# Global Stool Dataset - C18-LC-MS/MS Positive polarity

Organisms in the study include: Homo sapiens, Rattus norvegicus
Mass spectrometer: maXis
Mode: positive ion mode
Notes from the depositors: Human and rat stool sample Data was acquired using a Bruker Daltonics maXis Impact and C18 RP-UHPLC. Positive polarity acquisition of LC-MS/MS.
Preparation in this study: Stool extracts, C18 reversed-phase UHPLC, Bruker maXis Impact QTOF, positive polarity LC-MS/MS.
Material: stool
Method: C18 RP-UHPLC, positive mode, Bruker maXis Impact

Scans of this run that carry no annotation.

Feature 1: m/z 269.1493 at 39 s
#M/Z	height
169.096	100
269.147	97
120.083	55
207.115	49
137.047	45
164.073	34
210.148	32
267.137	31
190.081	29
101.058	27
179.121	26
168.063	25
150.069	24
149.073	23

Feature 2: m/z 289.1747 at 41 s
#M/Z	height
289.176	100
214.086	38
229.107	37
101.057	22
172.088	20
136.071	19
100.074	18
163.042	18
164.069	18
180.081	15
110.069	15
209.100	14
144.104	14
173.130	14

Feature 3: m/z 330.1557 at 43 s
#M/Z	height
196.094	100
225.084	51
293.109	46
197.129	45
169.096	43
328.150	42
330.156	40
266.132	39
149.061	36
224.088	35
180.095	34
171.070	33
221.050	32
163.074	30

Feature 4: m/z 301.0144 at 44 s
#M/Z	height
186.089	100
221.057	52
185.081	51
108.067	22
223.055	18
204.031	17
107.062	13
169.061	11
187.091	9
222.061	8
219.043	6
159.078	5
168.054	5
206.033	5

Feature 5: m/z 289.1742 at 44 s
#M/Z	height
289.174	100
101.060	28
214.084	22
142.083	21
160.074	21
166.086	19
131.076	16
154.084	15
231.078	15
244.099	15
191.122	14
146.064	14
255.103	14
272.091	14

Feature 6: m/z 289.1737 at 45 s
#M/Z	height
289.174	100
110.069	15
158.090	14
120.078	14
229.107	13
272.127	13
214.087	12
112.082	12
189.124	12
244.096	12
134.060	11
245.135	10
160.070	10
137.039	10

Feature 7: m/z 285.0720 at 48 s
#M/Z	height
283.162	100
146.059	69
183.112	55
136.076	37
152.055	34
178.092	30
184.043	27
190.088	26
120.081	25
130.090	24
132.085	23
184.111	23
166.087	23
95.060	22

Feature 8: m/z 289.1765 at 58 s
#M/Z	height
289.177	100
189.122	17
101.060	11
147.088	6
188.075	6
123.047	6
110.096	5
190.136	5
230.073	5
158.095	5
143.118	5
144.105	5
152.069	5
165.057	5

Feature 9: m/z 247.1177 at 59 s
#M/Z	height
230.104	100
215.080	74
217.094	47
202.069	44
158.060	30
131.058	25
216.086	25
214.067	23
123.079	21
103.052	20
132.078	20
182.063	19
185.090	16
189.060	16

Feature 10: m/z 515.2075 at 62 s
#M/Z	height
269.100	100
270.103	15
251.088	13

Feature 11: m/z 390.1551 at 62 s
#M/Z	height
390.152	100
164.109	22
188.070	17
236.088	16
167.080	16
169.086	15
344.107	14
178.083	14
388.166	14
163.037	14
129.100	13
346.149	12
127.036	12
135.077	12

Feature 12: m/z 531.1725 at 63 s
#M/Z	height
285.073	100
283.080	84
269.099	55
284.084	20
169.086	14
286.074	12
287.070	11
285.122	10
188.072	9
270.103	9
251.093	8
273.066	8
529.220	7
226.116	7

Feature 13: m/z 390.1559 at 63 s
#M/Z	height
390.155	100
167.079	16
120.080	14
253.106	14
178.081	13
285.062	13
272.094	12
151.038	12
164.060	11
135.077	11
231.102	11
236.094	10
273.118	10
197.125	10

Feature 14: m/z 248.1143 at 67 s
#M/Z	height
202.073	100
215.077	99
216.087	73
230.107	73
232.135	61
147.067	52
151.065	51
120.077	48
203.075	44
105.070	44
144.081	44
174.047	44
218.101	43
130.064	43

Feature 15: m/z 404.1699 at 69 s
#M/Z	height
404.170	100
164.071	88
318.132	28
169.085	23
271.071	20
120.080	19
199.010	19
271.027	18
188.067	17
116.064	16
385.185	16
300.118	15
186.145	14
362.137	14

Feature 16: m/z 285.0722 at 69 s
#M/Z	height
183.113	100
283.166	65
120.081	35
165.047	24
137.074	22
194.112	20
123.078	20
139.082	18
237.092	18
196.120	18
93.074	17
132.078	17
160.080	17
223.065	17

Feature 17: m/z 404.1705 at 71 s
#M/Z	height
404.170	100
164.069	31
318.132	27
188.072	19
169.087	16
155.074	15
120.081	15
386.162	15
199.000	13
300.119	13
165.070	12
358.144	12
122.064	12
207.061	11

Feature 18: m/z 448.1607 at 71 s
#M/Z	height
188.071	100
448.160	88
164.068	45
324.142	23
146.058	23
205.097	21
318.131	19
432.154	13
201.117	11
300.116	11
118.063	11
178.086	11
237.079	11
319.134	11

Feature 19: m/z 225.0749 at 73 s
#M/Z	height
126.055	100
160.989	98
179.001	82
202.016	62
184.008	56
208.108	43
170.984	35
119.048	33
114.985	28
136.078	25
109.062	24
103.055	24
118.067	24
169.093	22

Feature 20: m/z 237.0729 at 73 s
#M/Z	height
120.080	100
138.092	45
218.089	43
219.098	43
190.094	42
150.065	41
149.057	34
121.085	25
121.035	23
200.084	22
191.106	21
148.067	21
122.064	21
201.072	19

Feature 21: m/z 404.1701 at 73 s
#M/Z	height
404.170	100
164.071	69
318.131	29
155.077	17
300.121	17
144.077	13
199.074	12
193.096	10
253.066	9
179.070	9
249.038	9
384.128	8
137.059	8
228.079	8

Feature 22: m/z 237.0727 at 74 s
#M/Z	height
138.091	100
218.092	94
150.064	57
120.082	50
162.067	34
146.061	29
219.092	27
176.042	26
129.104	23
130.084	21
149.059	21
194.081	20
200.083	19
134.073	18

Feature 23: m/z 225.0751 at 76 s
#M/Z	height
160.988	100
179.000	98
126.053	53
96.973	35
170.984	34
124.075	32
208.107	30
202.016	30
184.003	28
190.099	27
97.968	22
142.981	21
127.060	21
119.049	20

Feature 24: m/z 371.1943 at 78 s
#M/Z	height
371.194	100
208.097	11
161.092	11
141.094	11
356.151	11
136.071	11
213.087	10
165.047	10
169.035	10
199.183	10
155.075	10
160.074	9
271.144	9
239.120	9

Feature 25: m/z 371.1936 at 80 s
#M/Z	height
371.194	100
155.073	23
195.017	16
224.103	16
295.160	15
369.184	15
253.135	14
353.183	13
134.092	13
129.101	13
211.113	13
191.065	13
220.097	12
369.127	12

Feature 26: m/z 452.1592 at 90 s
#M/Z	height
237.073	100
238.077	18
219.062	15
239.083	13
178.086	12
146.029	12
268.112	11
120.085	9
325.155	9
288.195	8
215.052	8
152.054	8
197.025	7
390.126	7

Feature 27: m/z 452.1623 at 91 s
#M/Z	height
237.073	100
238.077	25
219.068	20
144.082	10
155.071	10
120.080	9
178.087	9
238.110	9
183.083	8
264.101	8
216.047	8
289.134	8
372.161	7
146.027	7

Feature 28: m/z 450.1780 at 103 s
#M/Z	height
237.073	100
324.140	46
288.126	31
207.061	30
192.101	24
190.099	21
249.086	20
166.090	20
255.107	19
130.050	19
159.084	18
178.086	18
251.121	18
161.071	18

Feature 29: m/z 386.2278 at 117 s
#M/Z	height
386.225	100
136.075	42
340.223	40
110.073	36
111.074	32
156.080	32
131.084	28
193.084	28
182.087	23
207.123	23
217.065	23
384.107	23
277.718	23
322.203	22

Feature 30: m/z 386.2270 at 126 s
#M/Z	height
386.225	100
110.071	47
340.225	37
156.079	31
227.085	21
341.220	19
129.101	16
258.992	16
181.016	15
299.165	15
342.153	15
173.133	14
229.145	14
258.078	13

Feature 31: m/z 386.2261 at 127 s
#M/Z	height
386.229	100
110.071	80
227.090	27
156.075	24
144.081	23
136.075	23
384.189	22
211.148	20
177.094	19
340.220	18
153.082	18
209.071	17
224.100	17
138.085	17

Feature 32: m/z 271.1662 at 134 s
#M/Z	height
271.164	100
154.086	39
171.112	31
136.076	29
144.103	27
153.097	27
179.089	25
149.028	20
169.046	20
180.077	20
134.097	19
146.991	19
94.065	18
164.081	18

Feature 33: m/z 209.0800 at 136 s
#M/Z	height
162.055	100
144.045	40
116.051	35
134.059	24
148.041	20
163.060	17
147.090	11
149.044	10
135.066	9
167.037	8
154.078	7
151.084	7
105.037	6
108.073	6

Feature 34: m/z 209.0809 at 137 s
#M/Z	height
162.055	100
144.045	38
134.061	25
116.050	19
163.058	13
151.083	7
164.107	6
133.072	6
165.102	6
172.073	5
145.045	5
151.063	5
111.097	5
187.120	5

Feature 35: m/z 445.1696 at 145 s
#M/Z	height
445.167	100
251.089	45
231.104	33
120.079	23
443.166	22
252.144	22
158.099	22
159.077	20
443.195	20
129.107	19
156.079	19
217.067	19
189.074	18
288.090	18

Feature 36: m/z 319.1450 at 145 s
#M/Z	height
159.112	100
173.130	79
277.128	60
259.117	48
150.053	43
129.104	41
110.073	40
115.092	39
120.083	37
111.070	34
181.058	34
231.077	31
158.078	30
137.059	30

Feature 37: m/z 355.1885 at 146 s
#M/Z	height
116.069	100
120.079	82
220.117	82
193.099	76
114.058	74
353.181	73
129.070	72
215.138	72
204.100	71
214.156	71
192.061	68
177.121	68
110.070	67
146.060	64

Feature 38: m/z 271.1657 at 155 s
#M/Z	height
271.166	100
136.078	30
169.076	30
226.041	19
205.007	18
228.118	17
112.114	16
145.024	16
134.063	16
158.097	16
179.064	16
143.066	16
163.991	15
253.157	15

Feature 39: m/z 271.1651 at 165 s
#M/Z	height
271.165	100
136.076	31
157.135	16
110.073	16
154.090	14
137.023	13
108.080	13
153.070	12
126.090	12
226.087	12
200.071	12
195.065	12
161.098	11
152.068	11

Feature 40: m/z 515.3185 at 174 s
#M/Z	height
228.133	100
327.201	38
199.144	32
299.209	30
197.127	25
171.149	23
229.143	22
200.138	18
256.166	18
165.111	16
189.126	16
183.113	16
173.124	15
169.130	15

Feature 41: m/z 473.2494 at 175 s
#M/Z	height
183.080	100
471.187	76
201.088	71
184.084	66
229.118	56
173.094	56
214.087	54
183.118	52
155.082	49
201.123	48
136.073	45
268.099	45
293.130	43
101.071	43

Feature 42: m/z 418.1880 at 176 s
#M/Z	height
418.188	100
164.072	36
416.132	26
146.061	21
119.085	18
191.107	18
178.089	18
158.101	18
120.080	17
416.181	17
268.134	16
318.133	15
129.102	14
132.085	13

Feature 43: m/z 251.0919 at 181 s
#M/Z	height
138.092	100
120.082	87
126.056	23
121.087	19
133.036	19
161.054	19
144.094	19
118.068	18
193.044	18
122.065	16
230.013	16
219.109	16
192.042	15
109.065	15

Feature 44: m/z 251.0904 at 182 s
#M/Z	height
120.083	100
138.093	62
161.062	39
146.061	38
163.038	31
191.117	27
93.049	27
148.075	26
180.063	26
184.004	24
118.062	23
148.113	23
115.958	23
177.097	23

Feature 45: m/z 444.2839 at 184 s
#M/Z	height
251.089	100
228.136	28
217.155	21
252.094	20
428.121	19
442.167	19
214.052	18
442.191	18
129.102	17
110.071	17
182.095	17
187.111	16
157.131	16
427.211	15

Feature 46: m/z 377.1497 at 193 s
#M/Z	height
243.089	100
377.151	32
172.088	21
244.091	16
216.077	14
233.168	13
120.082	12
198.068	8
201.087	8
359.144	7
153.056	7
200.085	7
226.121	6
129.105	6

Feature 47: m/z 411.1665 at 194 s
#M/Z	height
136.077	100
129.102	40
120.080	35
180.108	33
329.170	31
251.109	31
116.074	30
411.161	29
159.096	28
200.108	28
317.120	27
165.072	27
233.092	27
213.120	27

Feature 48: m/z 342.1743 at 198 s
#M/Z	height
297.112	100
265.086	92
116.072	52
342.172	44
282.090	41
237.092	37
184.098	31
222.066	29
120.084	27
219.085	25
266.088	25
191.086	21
299.134	20
340.135	19

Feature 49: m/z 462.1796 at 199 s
#M/Z	height
462.179	100
120.085	74
460.188	41
444.171	38
136.088	37
146.054	37
415.182	37
102.058	35
110.072	35
173.128	34
300.112	34
163.040	32
218.114	31
271.115	31

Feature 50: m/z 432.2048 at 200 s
#M/Z	height
432.205	100
164.071	29
430.150	14
120.079	13
207.110	13
318.144	13
110.073	12
178.091	12
173.127	12
231.114	11
201.120	10
159.092	10
141.103	10
430.212	9

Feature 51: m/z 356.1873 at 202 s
#M/Z	height
200.139	100
155.119	71
120.081	61
356.192	57
183.117	50
141.105	49
197.127	43
98.099	40
239.148	40
163.089	36
156.080	36
229.153	36
354.137	36
285.120	36

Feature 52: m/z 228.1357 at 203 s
#M/Z	height
181.077	100
199.087	61
154.066	53
182.080	17
155.067	15
200.089	8
126.056	7
109.064	5
153.060	5
127.054	4
169.085	4
180.068	3
183.084	3
110.071	3

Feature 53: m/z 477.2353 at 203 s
#M/Z	height
477.235	100
136.077	22
110.072	20
129.101	16
173.127	16
189.126	13
225.097	13
120.085	12
359.173	12
460.155	12
272.178	11
157.138	11
278.114	11
296.117	11

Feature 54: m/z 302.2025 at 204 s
#M/Z	height
143.119	100
140.072	19
112.079	13
91.054	13
286.103	13
132.106	13
147.057	12
144.129	12
160.080	12
166.124	12
266.172	12
184.132	12
188.065	11
164.072	11

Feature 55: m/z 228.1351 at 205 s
#M/Z	height
181.077	100
199.090	61
154.066	52
182.082	25
155.066	21
126.055	16
200.088	16
182.124	13
109.064	11
209.076	9
172.076	8
136.112	7
105.072	7
132.062	7

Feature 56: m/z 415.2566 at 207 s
#M/Z	height
261.126	100
190.090	82
290.141	48
367.169	37
291.143	36
129.103	33
107.047	32
185.165	26
413.186	25
213.164	23
191.087	23
223.106	21
110.073	20
413.195	20

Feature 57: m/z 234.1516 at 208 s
#M/Z	height
120.082	100
234.149	50
103.053	24
121.083	22
172.108	16
203.035	15
173.041	13
144.077	12
157.104	12
46.956	12
155.021	12
150.128	11
61.056	10
167.079	10

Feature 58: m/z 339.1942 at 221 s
#M/Z	height
196.098	100
181.100	30
197.083	26
136.077	21
164.072	13
137.062	12
126.094	11
182.084	11
163.086	9
123.043	7
150.095	7
151.078	7
130.065	6
198.089	6

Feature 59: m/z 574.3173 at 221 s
#M/Z	height
156.013	100
287.022	65
285.025	36
120.082	24
129.104	22
108.045	21
288.023	18
243.144	17
164.073	17
158.012	14
385.228	14
529.229	14
286.027	13
352.171	12

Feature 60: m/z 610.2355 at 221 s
#M/Z	height
287.142	100
551.227	92
182.085	63
610.234	60
520.194	54
608.217	51
140.074	50
156.013	48
164.072	42
129.105	40
142.087	40
608.266	38
315.128	37
180.105	36

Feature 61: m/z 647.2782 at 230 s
#M/Z	height
300.086	100
647.283	91
185.058	52
534.191	41
413.163	39
516.173	39
344.157	35
353.138	34
126.090	34
164.075	32
328.146	31
645.260	31
301.078	30
619.278	30

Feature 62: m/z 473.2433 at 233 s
#M/Z	height
473.243	100
297.113	39
368.188	39
410.206	32
255.102	29
438.208	22
396.182	21
332.164	16
367.194	16
129.105	15
397.186	15
114.104	14
429.245	14
312.130	13

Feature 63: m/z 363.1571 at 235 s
#M/Z	height
194.081	100
152.071	89
120.080	74
256.096	61
195.091	36
326.108	35
130.086	35
162.094	35
283.108	34
166.091	33
162.059	32
180.100	32
124.071	30
303.125	30

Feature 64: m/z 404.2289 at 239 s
#M/Z	height
280.143	100
120.081	51
207.112	41
279.134	35
215.104	26
193.099	18
187.106	18
260.197	16
261.121	16
147.114	15
281.144	13
262.129	13
314.178	13
166.087	12

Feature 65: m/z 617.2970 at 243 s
#M/Z	height
312.153	100
370.140	74
257.059	70
193.060	60
201.121	46
504.212	44
617.293	42
217.063	39
342.149	37
614.341	37
185.092	36
387.221	36
199.070	32
373.121	31

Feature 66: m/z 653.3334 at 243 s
#M/Z	height
653.334	100
180.104	7
201.125	6
120.080	6
650.281	6
215.136	6
139.039	5
314.188	5
292.125	5
307.157	5
651.268	5
185.164	5
173.129	5
281.114	5

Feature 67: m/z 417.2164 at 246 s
#M/Z	height
155.117	100
296.198	45
276.139	38
183.113	36
328.171	28
146.027	24
191.046	21
121.063	20
156.121	19
241.097	18
141.105	18
120.011	17
168.103	17
182.083	17

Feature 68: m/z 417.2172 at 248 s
#M/Z	height
155.118	100
110.072	51
183.111	50
235.103	41
146.067	38
192.066	38
157.132	36
146.026	34
168.097	34
215.135	33
299.046	32
186.090	30
270.107	29
304.139	29

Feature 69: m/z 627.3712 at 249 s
#M/Z	height
245.111	100
270.179	72
207.117	46
171.113	45
213.129	41
186.118	38
129.104	35
592.267	34
180.101	33
224.100	32
138.084	32
172.093	32
210.132	32
136.075	31

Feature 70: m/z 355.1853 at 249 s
#M/Z	height
196.096	100
198.075	26
197.100	21
194.080	14
181.169	13
180.066	13
180.103	12
120.080	12
136.077	12
229.090	12
297.079	11
238.126	10
166.050	10
138.057	10

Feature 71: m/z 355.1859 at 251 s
#M/Z	height
196.096	100
180.064	21
138.057	17
198.077	16
152.069	15
180.101	11
136.074	11
166.050	10
199.182	10
144.080	8
148.040	8
197.098	8
126.090	7
195.098	7

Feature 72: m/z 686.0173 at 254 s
#M/Z	height
244.092	100
182.082	67
226.080	60
683.328	55
231.099	39
136.077	36
180.101	35
230.112	32
216.100	30
294.144	30
359.162	28
670.302	27
209.059	26
164.068	23

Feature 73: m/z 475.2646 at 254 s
#M/Z	height
475.264	100
368.260	23
120.083	15
125.075	10
129.103	10
412.230	8
414.248	8
180.104	8
396.269	8
200.136	7
166.085	7
340.224	7
229.158	7
439.236	7

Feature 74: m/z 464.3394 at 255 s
#M/Z	height
446.330	100
120.080	37
447.330	29
128.074	25
110.072	24
201.121	22
303.165	22
137.064	20
180.104	20
446.194	18
213.082	18
235.098	18
159.114	17
136.077	17

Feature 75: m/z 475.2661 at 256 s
#M/Z	height
475.267	100
215.137	26
120.081	26
368.260	25
414.243	22
180.103	18
219.152	17
129.103	16
178.089	16
267.121	15
327.157	15
261.167	14
125.074	14
175.112	14

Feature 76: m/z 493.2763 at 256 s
#M/Z	height
475.267	100
476.269	45
368.264	16
477.270	13
414.248	13
180.105	12
493.279	10
160.112	10
120.082	9
395.276	8
223.109	7
458.251	7
164.069	7
449.195	6

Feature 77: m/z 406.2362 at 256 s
#M/Z	height
263.141	100
406.235	99
281.151	89
149.059	43
168.102	39
245.125	38
194.106	36
280.142	31
108.081	22
180.102	17
177.094	16
221.129	15
207.083	14
272.138	14

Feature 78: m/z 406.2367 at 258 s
#M/Z	height
406.237	100
263.142	98
168.103	57
281.151	56
126.093	31
245.132	21
404.202	21
280.147	20
150.091	20
136.078	20
194.108	17
186.092	17
324.146	16
304.130	16

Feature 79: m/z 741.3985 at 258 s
#M/Z	height
741.388	100
181.102	23
384.110	18
421.147	17
516.172	17
410.161	16
166.084	16
201.130	16
244.098	16
292.114	16
539.259	16
217.123	16
392.177	16
180.103	15

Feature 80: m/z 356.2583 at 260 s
#M/Z	height
199.183	100
183.186	70
196.100	70
98.100	54
211.183	46
155.115	42
127.127	37
120.081	36
354.176	34
180.066	31
136.080	30
197.104	27
295.082	26
245.190	25

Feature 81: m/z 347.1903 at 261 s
#M/Z	height
147.047	100
180.104	26
161.062	21
347.190	20
137.064	19
123.047	17
237.137	15
149.064	15
210.114	15
161.090	14
168.108	12
148.048	12
209.133	11
277.089	11

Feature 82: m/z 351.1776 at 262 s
#M/Z	height
196.098	100
180.106	66
190.089	47
164.072	44
351.178	32
118.070	31
146.108	31
144.082	27
121.094	25
136.077	24
219.067	24
162.095	22
305.204	22
181.107	22

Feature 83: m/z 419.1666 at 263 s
#M/Z	height
294.167	100
257.095	83
295.079	67
278.077	64
251.096	61
249.070	47
159.092	45
277.073	42
180.106	38
137.059	36
243.140	35
205.101	34
217.099	32
120.082	29

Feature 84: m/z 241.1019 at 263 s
#M/Z	height
181.078	100
199.089	75
154.067	38
182.085	21
227.086	11
209.078	10
155.058	8
156.075	8
130.067	8
199.127	8
216.106	7
200.095	7
127.055	7
115.059	6

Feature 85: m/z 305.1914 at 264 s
#M/Z	height
180.105	100
138.094	18
181.109	12
120.083	12
121.091	8
162.094	7
136.114	6
126.092	4
110.099	4
244.120	3
243.116	3

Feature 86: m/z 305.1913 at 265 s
#M/Z	height
180.105	100
138.094	17
120.083	13
181.107	10
121.091	10
126.094	4
139.093	4
134.099	3
162.095	3

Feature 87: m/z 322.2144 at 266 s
#M/Z	height
180.105	100
181.109	11
138.092	11
120.082	8
126.096	6
162.095	6
196.105	5
182.111	4
136.113	4
121.090	4
163.042	3

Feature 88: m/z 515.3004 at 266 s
#M/Z	height
390.217	100
389.178	56
180.105	50
515.300	48
159.082	47
344.182	46
129.103	34
334.114	33
201.126	33
373.198	32
136.080	32
168.108	31
120.086	30
185.168	28

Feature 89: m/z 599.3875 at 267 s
#M/Z	height
203.105	100
284.203	90
171.115	51
180.106	37
277.121	24
316.194	23
143.121	22
120.083	20
166.089	20
215.113	20
369.288	20
227.180	19
597.346	18
245.117	17

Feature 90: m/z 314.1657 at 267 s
#M/Z	height
126.094	100
161.061	79
133.067	76
179.073	51
145.066	50
196.136	49
236.130	47
159.082	37
187.079	33
180.105	33
263.113	31
239.107	31
205.093	30
120.079	30

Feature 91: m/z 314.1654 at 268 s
#M/Z	height
126.093	100
133.068	45
107.051	43
236.133	42
145.067	33
161.062	32
187.076	26
263.108	25
196.136	23
211.079	20
179.074	18
281.121	17
224.133	17
208.134	15
